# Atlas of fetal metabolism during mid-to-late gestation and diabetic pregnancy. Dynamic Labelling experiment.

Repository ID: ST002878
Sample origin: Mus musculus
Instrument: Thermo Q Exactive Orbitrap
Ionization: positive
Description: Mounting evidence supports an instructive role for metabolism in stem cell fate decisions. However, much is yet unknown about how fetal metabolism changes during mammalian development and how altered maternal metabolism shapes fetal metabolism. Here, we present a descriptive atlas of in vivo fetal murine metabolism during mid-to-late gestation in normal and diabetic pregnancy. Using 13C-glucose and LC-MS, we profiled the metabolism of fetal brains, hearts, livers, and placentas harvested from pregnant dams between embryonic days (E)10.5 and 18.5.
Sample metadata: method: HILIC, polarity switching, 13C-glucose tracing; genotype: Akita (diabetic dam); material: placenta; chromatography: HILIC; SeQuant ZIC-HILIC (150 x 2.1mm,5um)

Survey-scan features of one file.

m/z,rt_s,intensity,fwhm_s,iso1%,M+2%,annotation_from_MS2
151.0700,423,8.4e4,18,-,-,
207.9975,423,7.8e4,12,-,-,
132.0615,423,7.5e4,19,-,-,
258.1090,426,6.4e7,18,9,1,C8H21NO6P+
296.0648,426,2.2e7,18,9,7,
132.0714,426,1.3e6,15,-,-,
236.9916,426,2.5e5,18,-,-,
259.1067,426,2.3e5,24,-,-,
230.9212,426,2.3e5,18,-,-,
124.9985,426,2.0e5,18,-,-,
262.1016,426,1.1e5,12,-,-,
124.9998,426,8.9e4,45,-,-,
214.9475,426,7.9e4,18,-,-,
515.2106,426,7.7e4,15,-,-,
132.0764,429,1.7e8,19,5,-,
90.0552,429,2.9e6,31,-,-,
280.0908,429,2.3e6,19,7,-,C8H20NO6P [M+Na]+
133.0734,429,2.0e6,15,4,-,
114.0661,429,1.2e6,9,5,-,
553.1666,429,5.6e5,15,19,-,
170.0320,429,4.2e5,19,-,-,
389.1778,429,2.0e5,15,-,-,
525.1524,429,1.9e5,15,-,-,
115.0502,429,1.6e5,19,-,-,
296.0787,429,1.3e5,18,-,-,
343.1631,429,1.2e5,19,-,-,
537.1929,429,1.1e5,12,-,-,
507.1518,429,1.0e5,21,-,-,
136.0475,429,9.5e4,19,-,-,
221.0176,429,7.5e4,15,-,-,
186.1053,432,1.3e6,19,9,-,C8H16N3S+
361.1636,432,2.2e5,15,-,-,
132.0848,432,1.9e5,15,-,-,
132.0919,432,1.7e5,15,-,-,
132.0589,432,1.4e5,22,-,-,
127.0324,432,1.2e5,19,-,-,
306.0061,432,1.2e5,19,-,-,
132.0875,432,8.9e4,15,-,-,
231.0927,432,8.6e4,19,-,-,
230.0950,436,8.5e6,19,10,4,Ergothioneine; C9H15N3O2S [M+H]+
268.0505,436,6.5e6,22,9,8,
252.0767,436,4.3e5,15,-,-,
129.0658,436,1.1e5,16,-,-,
224.0609,436,1.1e5,19,-,-,
190.1179,439,4.8e5,16,9,-,
351.0672,439,1.4e5,37,-,-,
479.1375,439,7.4e4,16,-,-,
134.0444,442,1.0e6,13,17,12,
150.0667,442,2.9e5,12,-,-,
106.0499,442,2.0e5,16,-,-,
84.0447,442,1.7e5,12,-,-,
162.0755,442,1.7e5,13,-,-,
116.0342,442,1.2e5,13,16,-,
144.0650,442,8.8e4,13,-,-,
209.9558,442,8.4e4,13,-,-,
222.0284,445,1.3e6,23,5,7,
216.0624,445,5.0e5,22,6,-,
132.0564,445,1.5e5,12,-,-,
254.0180,445,1.4e5,25,-,-,
176.0548,445,9.8e4,12,-,-,
198.0519,445,8.4e4,22,-,-,
158.0444,445,7.6e4,12,-,-,
146.0920,448,9.5e5,16,6,1,C5H12N3O2+
118.0862,451,3.5e5,57,-,-,
192.0317,451,2.8e5,17,13,6,
160.1076,451,2.4e5,17,7,-,
275.0514,451,2.0e5,16,6,-,
86.0603,451,1.1e5,10,14,-,
184.0728,454,2.0e7,26,5,1,C5H15NO4P+
206.0546,454,4.0e5,33,5,-,
262.0495,454,1.3e5,37,-,-,
104.0707,458,6.3e5,20,5,-,
87.0443,458,2.4e5,17,6,-,
86.0603,458,1.9e5,11,8,-,
336.1386,462,1.2e5,20,10,-,
159.0760,465,1.1e6,17,18,6,C6H11N2O3+
176.1025,465,9.1e5,17,16,5,Citrulline; C6H13N3O3 [M+H]+
118.0861,465,4.4e5,17,-,-,
214.0580,465,2.4e5,21,17,7,
144.9270,465,1.9e5,40,-,-,
113.0709,465,1.1e5,17,15,-,
276.1179,465,7.4e4,24,19,-,
152.0484,468,7.0e5,14,2,5,
168.0433,468,3.8e5,14,-,-,
560.0765,468,1.4e5,20,15,-,
198.0842,468,1.3e5,17,15,-,
489.1126,472,1.4e6,17,16,3,Citicoline; C14H26N4O11P2 [M+H]+
112.0506,472,1.2e5,27,-,-,
511.0945,472,1.2e5,17,17,-,
118.0610,475,6.6e6,14,4,1,
325.0418,475,3.0e5,21,11,-,
101.0347,475,1.8e5,17,-,-,
97.0286,475,1.4e5,21,-,-,
128.9533,475,1.1e5,24,-,-,
98.9844,475,9.9e4,38,-,-,
329.1476,475,9.7e4,17,-,-,
347.0236,475,7.8e4,21,-,-,
119.0580,475,7.8e4,14,-,-,
212.0427,479,1.7e5,20,5,-,
218.1492,479,1.3e5,21,9,-,
608.0865,482,4.4e5,20,22,10,
204.0861,482,4.2e5,20,10,3,C8H14NO5+
457.1668,482,1.6e5,17,19,-,
138.0546,482,1.5e5,20,9,-,C7H8NO2+
630.0682,482,1.2e5,17,22,10,
246.1552,482,9.1e4,17,8,-,
381.0777,485,1.9e5,20,15,6,
365.1039,489,2.3e5,23,17,5,
360.1485,489,1.1e5,27,17,-,
399.1430,492,2.3e6,17,16,3,S-adenosyl-L-methionine; C15H22N6O5S [M+H]+
250.0924,492,1.9e5,17,10,-,
179.9817,492,8.7e4,20,-,-,
142.0260,495,3.4e6,20,2,1,
164.0078,495,5.8e5,20,2,-,
428.0349,495,5.1e5,20,11,4,
283.0443,495,3.8e5,17,-,-,
118.0861,495,3.6e5,30,-,-,
305.0261,495,2.1e5,20,5,-,
120.9660,495,2.0e5,27,-,-,
185.9897,495,1.5e5,30,-,-,
212.0904,495,9.7e4,40,-,-,
327.0078,495,8.9e4,20,-,-,
298.0956,495,8.6e4,20,11,-,C11H16N5O3S+
335.0723,499,8.8e4,19,12,-,
353.1127,499,7.8e4,16,-,-,
162.1120,505,8.5e5,23,7,-,C7H16NO3+
160.1328,505,2.3e5,29,7,-,
276.1543,509,4.0e5,20,11,-,C11H21N3O5 [M+H]+
142.9477,512,1.7e5,43,-,-,
338.0749,512,8.6e4,16,-,-,
324.0577,515,1.7e5,26,10,-,
447.0657,518,8.4e4,19,13,-,
357.1211,522,1.3e5,23,15,5,
100.1122,522,8.6e4,111,8,-,
484.1146,525,3.2e5,16,17,7,
232.1396,525,9.2e4,16,-,-,
506.0966,525,8.7e4,16,19,-,
203.0520,528,1.1e6,13,7,-,
243.0255,528,1.2e5,23,11,6,
527.1560,535,1.7e5,27,22,7,
291.1287,535,1.5e5,17,31,17,
522.2007,535,1.0e5,27,22,7,
325.1115,535,8.6e4,27,14,-,
405.0078,538,3.4e5,18,9,3,C9H15N2O12P2+
164.9296,538,8.7e4,76,-,-,
427.0935,542,6.5e5,14,14,7,
250.0500,542,2.8e5,86,7,8,C7H17KNO4S+
449.0752,542,1.6e5,14,16,-,
114.0913,542,1.5e5,136,-,-,
205.1178,542,8.2e4,14,-,-,
364.0637,549,5.6e5,21,10,2,
152.0563,549,1.9e5,21,5,-,
386.0455,549,1.2e5,21,12,-,
261.0360,549,1.2e5,18,8,-,
309.1643,559,2.3e5,17,21,9,C12H25N2O7+
508.0010,559,1.8e5,17,13,4,
315.1845,559,1.1e5,17,9,-,
291.1539,559,8.8e4,17,20,9,
337.1703,563,3.0e5,14,23,11,
343.1904,563,1.3e5,14,6,-,
689.2081,570,1.2e5,25,29,9,
684.2528,570,8.0e4,25,29,10,
88.0760,584,9.6e4,146,-,-,
186.9997,584,8.0e4,20,-,-,
212.0944,591,9.2e6,20,7,5,C7H18NO4S+
613.1573,591,4.5e6,13,26,10,
307.0822,591,1.8e6,13,26,-,
234.0762,591,1.0e6,86,6,4,
635.1389,591,9.1e5,13,24,10,
242.6411,591,6.3e5,17,22,-,
171.1123,591,5.8e5,24,9,-,C8H15N2O2+
184.0728,591,2.1e5,20,6,-,C5H15NO4P [M]+
114.0913,591,1.6e5,83,-,-,
188.1751,591,1.6e5,237,-,-,
657.1206,591,1.4e5,13,21,8,
79.0216,591,1.3e5,239,-,-,
308.0805,591,1.0e5,13,-,-,
205.1542,591,8.1e4,17,11,-,
104.0707,594,1.9e5,164,-,-,C4H10NO2+
88.0760,594,9.2e4,24,-,-,
276.1947,594,7.4e4,823,19,-,C17H26NO2+
164.9201,597,1.4e5,24,-,-,
142.9382,597,8.2e4,24,-,-,
175.1436,604,4.7e5,17,8,-,C8H19N2O2+
88.0760,618,8.9e4,45,-,-,
444.0297,622,2.9e5,14,11,-,
606.0820,622,1.6e5,18,27,14,
162.1120,639,6.9e5,31,7,-,C7H16NO3+
118.0861,639,6.7e5,62,5,-,C5H12NO2+
215.0154,639,3.0e5,14,-,-,
132.0764,639,1.2e5,14,7,-,
236.9972,639,1.2e5,14,27,26,
216.0188,639,8.3e4,14,-,-,
217.0222,639,7.7e4,14,-,-,
126.1024,646,1.6e5,24,8,-,C6H12N3+
109.0761,646,9.4e4,24,7,-,C6H9N2+
322.9914,649,1.2e5,17,18,11,C6H13O11P2+
203.1497,663,9.7e5,21,9,-,C8H19N4O2+
115.0865,677,8.2e4,14,7,-,
191.1384,681,2.0e5,21,8,-,
116.0705,684,3.3e5,27,7,2,C5H10NO2+
133.0968,684,2.7e5,27,7,3,
298.1860,691,1.2e5,24,13,-,
128.9532,698,3.4e5,174,1,-,
88.0760,698,9.4e4,109,-,-,C4H10NO+
189.1591,708,2.2e6,17,10,-,C9H21N2O2+
114.0912,708,1.8e5,105,-,-,
131.1175,708,8.2e4,24,9,15,
118.0861,718,8.3e5,13,-,-,
162.1119,718,8.2e5,13,8,-,C7H16NO3+
132.0764,718,8.7e4,13,-,-,
325.1590,731,7.9e4,27,12,-,
189.1340,734,1.4e5,20,8,-,C7H17N4O2+
161.1279,738,9.2e5,21,8,-,N-Methyllysine; C7H16N2O2 [M+H]+
84.0811,768,1.3e5,10,-,-,
112.0869,772,1.7e5,57,7,-,
169.0941,775,1.0e6,10,6,-,
147.1123,778,8.2e6,20,7,-,
130.0859,778,4.8e6,20,6,1,
191.0760,778,6.3e5,23,6,-,
358.1990,778,3.0e5,20,13,5,
129.1020,778,2.4e5,16,6,-,
359.1625,778,1.8e5,16,12,-,
527.2495,778,1.2e5,13,19,-,
231.0682,781,1.1e5,30,8,-,
88.0759,781,1.0e5,37,-,-,
148.1155,785,4.8e5,13,2,-,
114.0912,788,1.4e5,33,-,-,
175.1183,795,3.0e5,10,-,-,Arginine; C6H14N4O2 [M+H]+
118.0861,801,2.1e5,63,-,-,
104.1070,801,1.5e5,10,-,-,
175.1103,808,7.9e4,30,-,-,
104.1070,811,1.4e6,10,-,-,
143.0391,811,9.7e4,50,-,-,
175.1184,815,1.3e7,23,8,1,
176.1158,815,1.8e5,23,11,-,
158.0919,815,1.7e5,23,7,-,C6H12N3O2+
197.1002,815,1.3e5,20,7,-,C6H14N4O2 [M+Na]+
116.0705,815,1.2e5,20,6,3,
130.0971,815,8.6e4,23,7,-,
219.0819,815,7.6e4,20,9,-,
113.1154,821,9.4e4,260,-,-,
128.9532,825,2.9e5,30,1,-,
104.1070,828,1.0e7,23,0,-,
105.1103,828,5.4e5,23,2,-,
128.9532,845,2.6e5,20,-,-,
118.0861,851,2.2e5,64,-,-,C5H12NO2+
246.1803,865,6.2e5,20,12,1,C11H24N3O3+
128.9532,865,2.6e5,90,-,-,
114.0912,865,1.5e5,63,-,-,
88.0760,865,1.0e5,77,-,-,
189.1340,871,2.2e6,23,8,-,Homoarginine; C7H16N4O2 [M+H]+
251.1591,875,5.8e5,27,21,10,C10H23N2O5+
257.1792,875,2.5e5,27,6,-,
143.0391,875,1.3e5,47,-,-,
114.0913,878,1.5e5,150,-,-,
88.0760,885,9.7e4,17,-,-,
88.0760,901,9.2e4,20,-,-,
118.0861,912,1.9e5,50,-,-,C5H12NO2+
88.0760,925,8.8e4,13,-,-,
160.0752,965,2.4e5,70,11,-,
118.0861,968,1.5e5,53,-,-,
88.0760,982,9.3e4,60,-,-,
88.0760,1012,9.7e4,20,-,-,
79.0216,1022,1.5e5,237,-,-,
118.0861,1022,1.4e5,50,-,-,
118.0861,1078,1.4e5,79,-,-,
88.0760,1088,9.5e4,85,-,-,
137.0705,1094,5.6e5,23,8,-,
102.0131,1104,7.3e4,66,-,-,
88.0760,1134,9.7e4,36,-,-,
143.0392,1147,3.0e5,432,-,-,
118.0862,1147,1.4e5,247,-,-,
114.0913,1153,1.4e5,141,-,-,
198.0004,1153,7.7e4,419,-,-,
102.0131,1153,7.6e4,56,-,-,
104.0707,1163,1.1e5,566,-,-,C4H10NO2+
88.0760,1170,9.0e4,13,-,-,
114.0913,1173,1.3e5,49,-,-,
102.0131,1189,7.8e4,30,-,-,
88.0760,1193,9.4e4,23,-,-,
88.0760,1209,9.5e4,30,-,-,
120.0234,1226,1.9e5,415,-,-,
114.0913,1229,1.3e5,20,-,-,
102.0131,1242,8.4e4,82,-,-,
114.0913,1245,1.3e5,26,-,-,
119.0394,1248,1.0e5,82,-,-,
114.0913,1278,1.4e5,42,-,-,
102.0131,1285,8.0e4,13,-,-,
174.0004,1294,7.8e4,342,-,-,
233.9668,1301,7.8e4,342,-,-,
194.0840,1307,3.2e5,390,-,-,C7H16NO3S+
114.0913,1311,1.4e5,36,-,-,
250.0500,1311,1.1e5,489,-,-,C7H17KNO4S+
119.0395,1311,1.1e5,59,-,-,
88.0760,1311,9.4e4,62,-,-,
102.0131,1311,8.0e4,30,-,-,
79.0216,1321,1.7e5,430,-,-,
239.1381,1321,1.5e5,576,13,-,C12H19N2O3+
119.0395,1350,9.5e4,36,-,-,
552.8084,1370,8.9e4,20,-,-,
234.0762,1377,8.6e5,227,7,4,
140.9710,1377,1.0e5,47,-,-,
276.1947,1381,1.2e6,14,18,-,C17H26NO2+
316.1870,1381,3.2e5,14,18,-,
405.1978,1381,1.8e5,14,21,-,
290.2676,1381,1.7e5,13,-,-,
212.0323,1381,1.1e5,27,-,-,
365.2055,1381,1.0e5,17,22,-,
383.2159,1381,9.4e4,17,20,-,
166.9744,1381,8.1e4,27,-,-,
353.2055,1381,8.0e4,14,20,-,
234.1843,1381,7.7e4,10,-,-,
319.2829,1381,7.5e4,10,-,-,
149.0229,1384,8.3e5,13,8,-,
228.1950,1384,3.2e5,13,13,-,
172.1326,1384,3.1e5,17,9,-,C9H18NO2+
230.2470,1384,2.5e5,13,14,-,
205.0853,1384,2.1e5,13,13,-,
313.1420,1384,2.1e5,13,23,-,
258.2781,1384,2.0e5,13,-,-,
109.1012,1384,1.8e5,17,8,-,
155.1061,1384,1.5e5,17,7,-,
91.0545,1384,1.2e5,13,-,-,
275.2569,1384,1.0e5,13,-,-,
250.1767,1384,7.9e4,13,-,-,
279.1579,1384,7.7e4,13,-,-,
338.3402,1387,1.1e6,14,24,3,FA 22:1 amide; C22H43NO [M+H]+
279.0922,1387,7.8e5,14,19,-,
256.2624,1387,2.0e5,10,-,-,
282.2779,1387,1.2e5,14,16,-,
310.3091,1387,9.8e4,14,-,-,
237.1952,1387,9.7e4,14,14,-,
360.3220,1387,7.7e4,10,-,-,
158.1535,1387,7.5e4,17,-,-,
202.1795,1401,1.5e5,38,13,-,
663.4509,1401,1.3e5,24,45,10,
118.0861,1508,1.0e5,31,-,-,
113.1154,1532,3.3e5,14,-,-,
79.0216,1536,1.2e5,93,-,-,
118.0861,1536,9.2e4,14,-,-,
95.0857,1536,7.3e4,18,-,-,C7H11+
118.0861,1574,1.0e5,38,-,-,
118.0861,1594,1.0e5,20,-,-,
79.0216,1605,1.3e5,85,-,-,
118.0861,1618,1.2e5,24,-,-,
113.1154,1622,3.5e5,21,-,-,
95.0857,1622,8.0e4,92,-,-,C7H11+
95.0857,1639,7.7e4,17,-,-,C7H11+
113.1154,1655,3.6e5,20,-,-,
